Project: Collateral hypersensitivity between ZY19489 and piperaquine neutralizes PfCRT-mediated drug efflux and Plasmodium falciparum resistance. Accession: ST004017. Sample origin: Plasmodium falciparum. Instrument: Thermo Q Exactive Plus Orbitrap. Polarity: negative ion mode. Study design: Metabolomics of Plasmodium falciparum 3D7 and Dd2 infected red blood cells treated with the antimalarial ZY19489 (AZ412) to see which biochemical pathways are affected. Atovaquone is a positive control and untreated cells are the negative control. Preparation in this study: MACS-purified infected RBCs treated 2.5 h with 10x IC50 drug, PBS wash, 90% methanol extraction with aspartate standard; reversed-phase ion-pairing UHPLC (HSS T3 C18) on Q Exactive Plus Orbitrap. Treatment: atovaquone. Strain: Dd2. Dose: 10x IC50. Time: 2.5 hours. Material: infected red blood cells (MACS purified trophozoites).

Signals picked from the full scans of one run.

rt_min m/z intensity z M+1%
19.09 348.219 5.6e5 1 22
19.09 281.188 2.9e5 1 15
19.09 293.188 2.9e5 1 18
19.09 310.276 1.4e5 - -
19.09 277.145 1.1e5 - -
19.10 388.233 4.2e5 1 16
19.10 387.236 1.9e5 - -
19.10 330.208 1.5e5 - -
19.10 368.209 1.4e5 - -
19.10 315.182 1.3e5 - -
19.10 497.397 1.2e5 - -
19.10 384.196 1.0e5 - -
19.10 297.171 6.9e4 - -
19.10 302.161 6.6e4 - -
19.11 469.366 2.8e5 1 29
19.11 283.156 1.8e5 - -
19.11 638.954 7.4e4 - -
19.11 365.209 7.4e4 - -
19.11 370.308 7.3e4 - -
19.11 335.170 7.3e4 - -
19.11 347.211 7.2e4 - -
19.11 388.197 6.5e4 - -
19.12 327.230 4.1e5 1 20
19.12 409.344 1.6e5 1 25
19.12 262.145 1.6e5 - -
19.12 376.235 1.5e5 - -
19.12 340.286 1.5e5 - -
19.13 309.183 1.8e5 - -
19.13 352.286 9.6e4 - -
19.13 458.405 6.5e4 - -
19.14 255.208 3.1e5 1 15
19.14 251.213 2.5e5 - -
19.14 291.185 1.3e5 - -
19.14 349.287 7.8e4 - -
19.14 304.214 7.5e4 - -
19.14 333.196 6.9e4 - -
19.14 298.222 6.8e4 - -
19.14 371.219 6.6e4 - -
19.15 445.188 4.2e5 1 22
19.15 525.392 3.0e5 1 25
19.15 308.260 2.4e5 - -
19.15 511.376 2.2e5 1 27
19.15 422.365 1.3e5 - -
19.15 304.169 1.2e5 - -
19.15 482.386 1.0e5 - -
19.15 322.276 1.0e5 - -
19.15 361.214 9.3e4 - -
19.15 495.381 7.3e4 - -
19.15 483.345 7.0e4 - -
19.16 523.412 1.1e5 - -
19.16 540.402 9.2e4 - -
19.17 338.271 5.8e5 1 22
19.17 469.329 1.7e5 - -
19.17 357.313 1.4e5 - -
19.17 542.418 1.2e5 - -
19.17 337.209 1.1e5 - -
19.17 527.407 1.1e5 - -
19.17 498.392 1.0e5 - -
19.17 278.153 9.7e4 - -
19.17 375.197 8.6e4 - -
19.17 362.230 8.4e4 - -
19.17 419.204 7.8e4 - -
19.17 345.196 7.0e4 - -
19.18 553.387 6.1e5 1 32
19.18 347.205 5.1e5 1 11
19.18 291.172 3.9e5 - -
19.18 335.211 3.7e5 - -
19.18 324.182 2.8e5 - -
19.18 250.218 2.3e5 - -
19.18 524.407 1.9e5 - -
19.18 345.240 1.5e5 - -
19.18 360.259 1.4e5 - -
19.18 267.172 1.4e5 - -
19.18 306.172 1.4e5 - -
19.18 541.387 1.3e5 - -
19.18 376.193 1.3e5 - -
19.18 332.187 9.9e4 - -
19.18 552.402 9.0e4 - -
19.18 332.151 6.8e4 - -
19.18 444.296 6.8e4 - -
19.19 397.308 3.4e5 1 26
19.19 367.224 1.6e5 - -
19.19 335.198 1.4e5 - -
19.19 539.371 1.3e5 - -
19.19 593.418 1.1e5 - -
19.19 591.403 1.1e5 - -
19.19 592.434 9.9e4 - -
19.19 537.355 9.3e4 - -
19.19 497.360 7.4e4 - -
19.19 610.445 7.1e4 - -
19.19 577.434 6.6e4 - -
19.20 372.220 3.2e5 - -
19.20 415.231 2.5e5 - -
19.20 621.413 2.0e5 - -
19.20 370.235 1.3e5 - -
19.20 566.418 9.6e4 - -
19.20 575.369 9.3e4 - -
19.20 381.313 9.1e4 - -
19.20 609.413 8.8e4 - -
19.20 444.220 7.2e4 - -
